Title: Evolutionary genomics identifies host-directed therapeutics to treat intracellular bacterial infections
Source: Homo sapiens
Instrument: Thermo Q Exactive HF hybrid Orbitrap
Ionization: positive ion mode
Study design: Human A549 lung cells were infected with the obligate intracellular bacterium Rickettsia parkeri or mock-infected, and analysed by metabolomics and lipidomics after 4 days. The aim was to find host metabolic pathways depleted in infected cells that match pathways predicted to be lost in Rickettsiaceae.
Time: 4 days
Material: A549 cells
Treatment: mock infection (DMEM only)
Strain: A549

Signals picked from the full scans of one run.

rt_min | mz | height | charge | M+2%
0.58 | 228.1959 | 1.0e7 | 1 | -
0.58 | 438.3215 | 1.8e6 | 1 | -
0.58 | 530.3445 | 9.4e5 | - | -
0.58 | 250.1777 | 5.9e6 | 1 | -
0.58 | 443.2254 | 1.3e6 | - | -
0.58 | 223.0900 | 9.8e5 | 1 | -
0.58 | 447.2014 | 7.8e5 | - | -
0.59 | 368.2642 | 2.8e6 | 1 | 18
0.59 | 442.3376 | 2.6e6 | 1 | -
0.59 | 351.2376 | 8.6e5 | - | -
0.60 | 546.3393 | 1.5e6 | 1 | 16
0.61 | 279.0933 | 2.9e6 | 1 | -
0.61 | 369.1885 | 1.1e6 | - | -
0.61 | 392.2644 | 1.1e6 | - | -
0.62 | 377.7460 | 1.2e6 | 2 | -
0.63 | 713.4220 | 1.0e7 | 1 | 10
0.63 | 348.2016 | 7.3e6 | 1 | 3
0.63 | 357.2144 | 3.1e6 | 2 | -
0.63 | 754.4851 | 1.5e6 | 1 | -
0.63 | 353.1570 | 8.5e5 | - | -
0.63 | 491.7960 | 8.1e5 | 2 | -
0.63 | 304.1753 | 2.1e6 | 1 | -
0.64 | 291.2164 | 5.1e6 | 1 | -
0.64 | 308.2430 | 1.4e6 | 1 | -
0.66 | 583.3772 | 1.0e6 | 2 | -
0.66 | 343.2954 | 8.0e5 | - | -
0.67 | 423.1989 | 6.6e6 | 1 | -
0.67 | 418.2436 | 6.2e6 | 1 | 3
0.67 | 446.2749 | 3.0e6 | 1 | -
0.67 | 297.1332 | 1.1e6 | 1 | -
0.67 | 432.2593 | 9.4e5 | 1 | -
0.67 | 401.2169 | 7.6e5 | 1 | -
0.68 | 448.2332 | 8.9e5 | - | -
0.68 | 299.1828 | 8.8e5 | 1 | -
0.70 | 330.9485 | 7.3e5 | - | -
0.72 | 460.2695 | 5.5e6 | 1 | 6
0.72 | 415.2115 | 4.3e6 | 1 | 4
0.72 | 432.2382 | 3.1e6 | 1 | -
0.72 | 366.2851 | 1.6e6 | 1 | -
0.72 | 516.3328 | 1.6e6 | 1 | -
0.72 | 437.1936 | 1.5e6 | 1 | 5
0.72 | 446.2540 | 1.3e6 | 1 | -
0.72 | 274.2740 | 1.2e6 | 1 | -
0.72 | 473.2648 | 8.8e5 | - | -
0.72 | 502.3170 | 8.8e5 | 1 | -
0.73 | 288.2896 | 2.1e6 | 1 | -
0.75 | 453.1883 | 1.9e6 | 1 | -
0.75 | 448.2330 | 1.7e6 | 1 | -
0.75 | 431.2064 | 1.5e6 | 1 | -
0.75 | 230.2478 | 8.1e5 | 1 | -
0.75 | 721.4998 | 8.5e5 | 1 | -
0.75 | 361.2533 | 8.2e5 | 2 | -
0.77 | 363.2616 | 5.8e6 | 1 | 6
0.77 | 399.3331 | 1.5e6 | 1 | -
0.77 | 385.3171 | 1.3e6 | 1 | -
0.78 | 442.4004 | 8.5e6 | 1 | 6
0.78 | 356.3634 | 1.4e6 | 1 | -
0.78 | 323.2691 | 1.2e6 | - | -
0.78 | 337.1046 | 1.4e6 | 1 | -
0.82 | 288.1957 | 9.4e5 | 1 | -
0.83 | 307.2478 | 1.4e6 | 1 | -
0.83 | 498.8040 | 1.1e6 | 2 | -
0.84 | 230.2480 | 2.2e6 | 1 | -
0.85 | 618.3489 | 1.6e6 | 1 | 8
0.85 | 623.3042 | 9.3e5 | 1 | 10
0.86 | 316.2846 | 8.0e5 | 1 | -
0.88 | 370.2952 | 1.0e6 | 1 | -
0.89 | 254.2478 | 1.1e6 | 1 | -
0.89 | 272.2584 | 7.9e5 | 1 | -
0.90 | 468.3087 | 4.0e6 | 1 | 4
0.92 | 355.2885 | 1.1e6 | - | -
0.96 | 293.1351 | 2.7e6 | 1 | 10
0.96 | 380.2400 | 7.3e5 | 1 | -
0.98 | 468.3088 | 4.8e6 | 1 | 4
0.99 | 334.2951 | 1.4e6 | 1 | 3
0.99 | 298.2740 | 4.6e6 | 1 | 2
0.99 | 280.2635 | 3.4e6 | 1 | 2
1.00 | 567.3645 | 1.2e6 | 1 | 8
1.01 | 570.3193 | 1.0e6 | 1 | -
1.01 | 316.3209 | 9.6e5 | 1 | -
1.03 | 496.3035 | 5.9e6 | 1 | 5
1.04 | 528.2723 | 2.4e6 | 1 | 6
1.04 | 437.3738 | 1.5e6 | - | -
1.04 | 516.3064 | 1.2e6 | 1 | 6
1.04 | 459.3558 | 9.0e5 | 1 | 6
1.06 | 304.2997 | 1.9e6 | 1 | 3
1.08 | 372.3108 | 3.9e6 | 1 | 3
1.08 | 369.3475 | 7.8e5 | 1 | -
1.08 | 568.3400 | 7.5e5 | 1 | 7
1.09 | 422.3740 | 1.2e6 | 1 | 6
1.09 | 268.2635 | 1.0e6 | 1 | -
1.09 | 286.2740 | 9.0e5 | 1 | -
1.10 | 452.2773 | 7.3e5 | - | -
1.11 | 546.3194 | 1.7e6 | 1 | 6
1.11 | 526.2928 | 1.2e6 | 1 | 6
1.13 | 544.3400 | 2.8e6 | 1 | 6
1.14 | 504.2723 | 2.2e6 | 1 | 6
1.15 | 384.3948 | 1.5e6 | 1 | -
1.15 | 502.2930 | 4.6e6 | 1 | 4
1.15 | 520.3402 | 3.1e6 | 1 | -
1.16 | 313.1433 | 2.2e6 | 1 | 2
1.16 | 524.2751 | 9.0e5 | 1 | -
1.17 | 300.2896 | 2.0e6 | 1 | -
1.17 | 414.2638 | 9.4e5 | 1 | 4
1.18 | 335.1252 | 2.4e6 | 1 | 2
1.18 | 351.0992 | 9.3e5 | 1 | -
1.18 | 480.2721 | 2.3e6 | 1 | 5
1.18 | 358.2012 | 2.2e6 | 1 | -
1.20 | 398.3265 | 3.4e6 | 1 | 3
1.20 | 355.2243 | 7.2e5 | 1 | -
1.20 | 544.3020 | 7.2e5 | 1 | -
1.21 | 482.3243 | 8.8e5 | 1 | 7
1.22 | 596.3349 | 2.1e6 | 1 | -
1.23 | 318.3001 | 8.5e6 | 1 | 3
1.23 | 508.3400 | 8.7e5 | 1 | -
1.25 | 381.2975 | 8.4e5 | 1 | -
1.25 | 486.3556 | 3.3e6 | 1 | 5
1.25 | 258.2791 | 1.3e6 | 1 | -
1.25 | 576.2697 | 1.3e6 | 1 | 5
1.25 | 421.2325 | 1.2e6 | 1 | -
1.25 | 538.4580 | 9.9e5 | 1 | -
1.26 | 554.2879 | 7.3e6 | 1 | 7
1.26 | 520.3401 | 3.0e6 | 1 | 6
1.26 | 500.3712 | 2.6e6 | 1 | 6
1.26 | 444.3085 | 1.4e6 | 1 | -
1.26 | 383.2040 | 1.2e6 | 1 | -
1.27 | 286.2739 | 1.4e6 | 1 | -
1.29 | 308.2794 | 1.2e6 | 1 | -
1.30 | 291.2529 | 1.3e6 | 1 | -
1.31 | 340.2304 | 2.9e6 | 1 | 5
1.31 | 266.2841 | 1.4e6 | 1 | -
1.32 | 574.2517 | 1.9e6 | 1 | 5
1.32 | 298.3468 | 8.4e5 | 1 | -
1.32 | 548.3349 | 5.5e6 | 1 | 5
1.32 | 552.2699 | 4.2e6 | 1 | -
1.32 | 321.1664 | 2.1e6 | 1 | 9
1.32 | 389.2686 | 1.4e6 | 1 | -
1.32 | 392.3134 | 1.1e6 | 1 | -
1.32 | 370.3316 | 7.4e5 | 1 | -
1.33 | 408.2714 | 8.3e5 | 1 | -
1.35 | 322.2715 | 2.4e6 | 1 | -
1.35 | 546.3557 | 1.3e6 | - | -
1.35 | 252.2685 | 1.3e6 | 1 | -
1.37 | 518.3220 | 2.4e6 | 1 | -
1.37 | 506.2881 | 1.9e6 | 1 | -
1.37 | 387.0112 | 7.3e5 | 1 | 52
1.39 | 598.3505 | 7.9e5 | 1 | -
1.40 | 368.1284 | 1.9e6 | 1 | 12
1.40 | 372.3473 | 1.1e6 | 1 | -
1.40 | 394.3294 | 8.9e5 | 1 | -
1.42 | 270.1852 | 2.0e6 | 1 | -
1.42 | 408.3235 | 1.0e6 | 1 | -
1.47 | 501.3256 | 3.2e6 | 1 | 2
1.49 | 546.3533 | 4.3e6 | - | -
1.49 | 547.3535 | 3.3e6 | - | -
1.49 | 618.4392 | 7.3e5 | - | -
1.50 | 518.3212 | 8.2e6 | 1 | 4
1.50 | 608.3707 | 5.2e6 | 1 | 7
1.50 | 689.5380 | 2.9e6 | 1 | 10
1.50 | 301.7953 | 2.0e6 | - | -
1.50 | 431.2347 | 1.5e6 | 1 | -
1.50 | 632.4548 | 1.4e6 | - | -
1.50 | 1004.6139 | 9.9e5 | 1 | -
1.50 | 319.1092 | 8.1e5 | - | -
1.50 | 619.4610 | 8.0e5 | - | -
1.51 | 546.3712 | 5.1e6 | 1 | -
1.51 | 529.3993 | 2.7e6 | 1 | -
1.51 | 647.4926 | 1.3e6 | 1 | -
1.51 | 375.1718 | 9.3e5 | - | -
1.51 | 982.6284 | 7.3e5 | 1 | -
1.52 | 661.5067 | 8.7e6 | 1 | 11
1.52 | 263.0467 | 1.6e6 | - | -
1.52 | 1018.6424 | 1.3e6 | 1 | -
1.52 | 672.3473 | 1.1e6 | 1 | -
1.52 | 548.3571 | 9.4e5 | - | -
1.52 | 995.5688 | 7.8e5 | - | -
1.52 | 301.7872 | 7.3e5 | - | -
1.52 | 592.3758 | 7.3e5 | - | -
1.52 | 545.3506 | 9.3e6 | - | -
1.52 | 675.5223 | 9.0e6 | 1 | -
1.52 | 788.5951 | 7.0e6 | 1 | 19
1.52 | 544.3375 | 4.9e6 | - | -
1.52 | 525.2533 | 1.1e6 | - | -
1.52 | 1030.6274 | 8.4e5 | - | -
1.54 | 284.2947 | 1.3e6 | - | -
1.54 | 454.2928 | 6.1e6 | 1 | 3
1.54 | 434.3394 | 3.3e6 | 1 | -
1.54 | 476.2750 | 8.7e5 | - | -
1.55 | 603.4034 | 1.7e6 | 1 | -
1.55 | 598.3505 | 1.1e6 | 1 | -
1.57 | 480.3085 | 3.5e6 | 1 | 5
1.57 | 332.3309 | 2.4e6 | 1 | -
1.57 | 532.3043 | 1.6e6 | 1 | 6
1.57 | 502.2911 | 8.2e5 | 1 | -
1.59 | 476.3221 | 1.0e6 | 1 | -
1.59 | 546.3175 | 8.3e5 | 1 | -
1.59 | 448.2904 | 8.1e6 | 1 | 5
1.59 | 403.2325 | 7.8e6 | 1 | 4
1.59 | 504.3531 | 2.5e6 | 1 | 8
1.59 | 490.3374 | 2.4e6 | 1 | 7
1.59 | 434.2748 | 1.6e6 | 1 | 6
1.59 | 441.1885 | 1.3e6 | 1 | 8
1.60 | 305.2684 | 9.6e5 | 1 | -
1.60 | 329.1593 | 8.5e5 | 1 | -
1.61 | 556.3034 | 2.7e6 | 1 | 7
1.62 | 624.3885 | 1.1e6 | 1 | 8
1.64 | 300.2895 | 1.3e6 | 1 | -
1.64 | 551.3812 | 6.2e6 | 1 | 6
1.64 | 528.3932 | 4.7e6 | - | -
1.64 | 544.3374 | 2.2e6 | 1 | -
1.66 | 390.2977 | 7.6e5 | 1 | -
1.67 | 574.3503 | 5.9e6 | 1 | 7
1.68 | 527.3413 | 3.4e6 | 1 | -
1.68 | 601.3347 | 1.8e6 | 1 | 6
1.68 | 583.3240 | 1.2e6 | 1 | 9
1.69 | 487.3523 | 4.1e6 | 1 | 4
1.70 | 502.2913 | 1.1e6 | 1 | -
1.70 | 492.3236 | 9.3e5 | 1 | -
1.70 | 562.4019 | 8.5e5 | 1 | 54
1.71 | 480.3097 | 5.0e6 | 1 | -
1.71 | 526.3140 | 2.3e6 | 1 | 6
1.71 | 548.3708 | 1.7e6 | 1 | -
1.72 | 502.3265 | 1.2e6 | 1 | -
1.74 | 532.3035 | 9.3e6 | 1 | 7
1.74 | 554.2851 | 1.4e6 | 1 | -
1.74 | 510.3556 | 7.8e5 | 1 | -
1.75 | 284.3310 | 1.2e6 | 1 | -
1.75 | 572.3321 | 2.6e6 | 1 | -
1.77 | 504.3424 | 5.7e6 | 1 | 4
1.77 | 600.3661 | 1.0e6 | 1 | -
1.78 | 460.2800 | 3.3e6 | 1 | 4
1.79 | 426.3577 | 4.4e6 | 1 | 4
1.81 | 508.3036 | 9.9e6 | 1 | 5
1.81 | 367.2842 | 8.8e5 | 1 | -
1.82 | 268.2998 | 2.8e6 | 1 | 2
1.82 | 530.2856 | 1.7e6 | 1 | -
1.82 | 538.3506 | 1.1e6 | 1 | -
1.82 | 552.2674 | 7.9e5 | 1 | -
1.83 | 440.3139 | 2.5e6 | 1 | 5
1.83 | 558.3192 | 1.2e6 | 1 | 9
1.85 | 608.3923 | 1.6e6 | 1 | 7
1.85 | 284.2947 | 1.9e6 | 1 | -
1.85 | 548.3712 | 1.0e6 | 1 | 6
1.87 | 506.3607 | 3.6e6 | 1 | -
1.87 | 510.3555 | 9.8e5 | 1 | 6
1.89 | 326.3779 | 1.4e6 | 1 | 4
1.93 | 429.2611 | 2.7e6 | 1 | 4
1.93 | 452.3369 | 1.2e6 | 1 | 4
1.93 | 407.2790 | 1.0e6 | 1 | -
1.93 | 530.3584 | 7.9e5 | 1 | -
1.94 | 464.3134 | 3.6e6 | 1 | 4
1.94 | 314.3051 | 3.0e6 | 1 | 2
1.94 | 576.3661 | 1.9e6 | 1 | 8
1.94 | 251.0467 | 7.8e5 | 1 | -
1.99 | 424.3630 | 7.9e5 | 1 | -
2.00 | 485.2896 | 6.8e6 | 1 | 6
2.00 | 586.4101 | 5.0e6 | 1 | 9
2.00 | 516.3318 | 3.1e6 | 1 | 6
2.00 | 523.2457 | 2.4e6 | 1 | 10
2.00 | 529.3274 | 2.0e6 | - | -
2.00 | 263.1575 | 1.4e6 | 1 | 6
2.01 | 507.2717 | 9.5e6 | 1 | 6
2.01 | 543.3428 | 5.6e6 | 1 | 5
2.01 | 572.3945 | 2.6e6 | 1 | 9
2.01 | 558.3789 | 1.6e6 | 1 | 10
2.01 | 399.3942 | 1.2e6 | 1 | -
2.01 | 350.3263 | 7.9e5 | - | -
2.01 | 376.3184 | 3.2e6 | 1 | 3
2.01 | 336.3258 | 2.7e6 | 1 | 3
2.01 | 503.3414 | 2.2e6 | 1 | 4
2.05 | 666.4341 | 1.3e6 | 1 | 8
2.07 | 392.3133 | 1.5e6 | 1 | 3
2.07 | 415.3892 | 1.1e6 | 1 | 4
2.11 | 524.3714 | 1.4e6 | 1 | 5
2.12 | 374.3029 | 4.2e6 | 1 | 3
2.12 | 410.3741 | 1.7e6 | 1 | -
2.12 | 352.3209 | 7.5e6 | 1 | 3
2.12 | 439.4259 | 2.0e6 | 1 | 5
2.12 | 453.4415 | 1.7e6 | 1 | 5
2.12 | 397.3787 | 1.3e6 | 1 | -
2.13 | 494.3607 | 7.7e5 | 1 | -
2.19 | 436.3552 | 3.6e6 | 1 | 5
2.27 | 550.3869 | 8.2e5 | 1 | 8
2.30 | 546.3531 | 5.0e6 | 1 | 6
2.34 | 333.2998 | 7.5e5 | 1 | 9
2.35 | 352.3209 | 1.0e6 | 1 | -
2.37 | 504.3060 | 4.0e6 | 1 | 5
2.37 | 526.2882 | 2.2e6 | 1 | 5
2.39 | 358.3677 | 8.2e6 | 1 | 3
2.39 | 560.3347 | 1.4e6 | 1 | 7
2.43 | 425.2872 | 1.8e6 | 1 | 3
2.43 | 448.3633 | 1.0e6 | 1 | 4
2.44 | 420.3319 | 4.7e6 | 1 | 4
2.45 | 650.4393 | 2.8e6 | 1 | 12
2.45 | 555.3728 | 1.2e6 | 1 | 4
2.45 | 428.3734 | 1.1e6 | 1 | -
2.45 | 352.3209 | 8.9e5 | 1 | -
2.45 | 550.3870 | 3.8e6 | 1 | 6
2.46 | 256.2635 | 1.3e6 | 1 | -
2.46 | 369.3840 | 7.4e5 | 1 | -
2.49 | 354.3365 | 9.3e5 | 1 | -
2.50 | 314.3416 | 2.4e6 | 1 | 3
2.60 | 530.3584 | 9.1e5 | 1 | -
2.61 | 270.3155 | 9.0e5 | 1 | -
2.62 | 430.2752 | 3.3e6 | 1 | -
2.62 | 470.2151 | 1.2e6 | 1 | 52
2.63 | 654.3323 | 3.7e6 | 1 | 8
2.63 | 724.4104 | 1.6e6 | 1 | 10
2.63 | 682.3639 | 1.6e6 | 1 | 8
2.63 | 738.4262 | 1.5e6 | 1 | 10
2.63 | 637.3056 | 1.2e6 | 1 | 7
2.67 | 354.3364 | 5.1e6 | 1 | 3
2.67 | 376.3184 | 4.1e6 | 1 | 3
2.67 | 412.3897 | 3.0e6 | 1 | 4
2.67 | 336.3259 | 1.9e6 | 1 | 3
2.67 | 399.3942 | 1.9e6 | 1 | 4
2.67 | 441.4413 | 1.4e6 | 1 | -
2.67 | 455.4570 | 1.3e6 | 1 | 6
2.67 | 532.3737 | 1.0e6 | 1 | 7
2.67 | 398.3740 | 1.0e6 | 1 | -
2.70 | 488.3111 | 2.5e6 | 1 | 4
2.71 | 510.2934 | 1.5e6 | 1 | 4
2.78 | 468.3456 | 9.2e5 | 1 | 5
2.80 | 328.3208 | 1.0e6 | 1 | -
2.82 | 342.3366 | 5.8e6 | 1 | 3
2.85 | 496.4208 | 8.0e5 | 1 | 5
2.87 | 531.3729 | 1.0e6 | 1 | 6
2.87 | 452.3947 | 7.5e5 | 1 | 5
2.90 | 325.3577 | 1.3e6 | 1 | 3
2.95 | 554.1761 | 1.1e6 | 1 | 24
2.97 | 444.3796 | 7.8e6 | 1 | 4
2.97 | 417.3686 | 7.6e6 | 1 | 3
2.97 | 430.3641 | 4.8e6 | 1 | 4
2.97 | 459.4156 | 4.1e6 | 1 | 4
2.97 | 226.1802 | 3.5e6 | 1 | -
2.97 | 424.2823 | 2.4e6 | 1 | 6
2.97 | 250.1777 | 2.4e6 | 1 | -
2.97 | 445.4001 | 2.2e6 | 1 | 5
2.97 | 271.2267 | 1.6e6 | 1 | -
2.97 | 244.1907 | 1.4e6 | 1 | -
2.97 | 227.2118 | 1.4e6 | 1 | -
2.97 | 557.3886 | 1.2e6 | 1 | -
2.97 | 266.1726 | 9.7e5 | 1 | -
2.97 | 793.6280 | 9.2e5 | 1 | 12
2.97 | 362.3028 | 7.4e5 | 1 | -
2.99 | 413.3237 | 7.4e6 | 1 | 4
2.99 | 391.3417 | 1.0e6 | 1 | -
3.04 | 518.3690 | 7.8e5 | 1 | 6
3.08 | 464.3867 | 1.5e6 | 1 | 7
3.09 | 444.3795 | 7.6e6 | 1 | 4
3.09 | 244.1907 | 5.7e6 | 1 | -
3.09 | 417.3687 | 5.3e6 | 1 | 4
3.09 | 430.3640 | 4.2e6 | 1 | 3
3.09 | 459.4155 | 4.0e6 | 1 | 6
3.09 | 250.1776 | 2.7e6 | 1 | -
3.09 | 226.1801 | 2.4e6 | 1 | -
3.09 | 424.2822 | 1.8e6 | 1 | 8
3.09 | 271.2266 | 1.6e6 | 1 | -
3.09 | 793.6276 | 1.3e6 | 1 | -
3.09 | 771.6455 | 1.3e6 | 1 | -
3.09 | 362.3028 | 1.1e6 | 1 | -
3.09 | 287.2215 | 9.8e5 | 1 | -
3.09 | 227.2117 | 7.8e5 | 1 | -
3.10 | 445.3999 | 2.5e6 | 1 | 4
3.10 | 439.3393 | 2.1e6 | 1 | -
3.10 | 266.1725 | 1.1e6 | 1 | -
3.11 | 438.3790 | 8.1e5 | 1 | -
3.14 | 381.4201 | 2.0e6 | 1 | -
3.15 | 552.4024 | 3.7e6 | 1 | 5
3.15 | 578.4182 | 2.1e6 | - | -
3.16 | 678.4707 | 1.5e6 | 1 | 12
3.16 | 490.4019 | 9.6e5 | 1 | -
3.17 | 369.3515 | 5.9e6 | 1 | 4
3.17 | 655.5442 | 1.0e6 | 1 | 13
3.17 | 552.3095 | 1.9e6 | 1 | 6
3.17 | 511.2828 | 1.1e6 | 1 | -
3.17 | 579.4229 | 1.0e6 | 2 | -
3.20 | 604.4338 | 9.4e5 | 1 | 8
3.21 | 340.3936 | 1.1e6 | 1 | -
3.23 | 284.2946 | 2.3e6 | 1 | -
3.25 | 236.1677 | 9.1e5 | - | -
3.25 | 300.1444 | 8.9e5 | 1 | -
3.25 | 406.3291 | 8.1e5 | 1 | 9
3.25 | 363.1777 | 7.5e5 | 1 | -
3.25 | 606.4130 | 8.0e5 | 1 | -
3.26 | 365.3025 | 8.5e5 | 1 | -
3.27 | 409.1834 | 2.2e6 | 1 | 20
3.27 | 496.2883 | 1.2e6 | 1 | 19
3.28 | 536.3720 | 1.0e6 | 1 | -
3.29 | 604.4339 | 9.4e5 | 1 | 9
3.31 | 536.4078 | 5.8e6 | 1 | -
3.33 | 558.3897 | 1.5e6 | 1 | -
3.33 | 576.4179 | 1.9e6 | 1 | 9
3.33 | 590.4337 | 1.3e6 | 1 | 8
3.33 | 489.3132 | 1.3e6 | 1 | -
3.33 | 236.1678 | 8.9e5 | 1 | -
3.34 | 720.5540 | 6.6e6 | 1 | 11
3.34 | 742.5360 | 2.7e6 | 1 | 10
3.34 | 560.4055 | 1.4e6 | 1 | 19
3.34 | 718.5382 | 1.2e6 | 1 | -
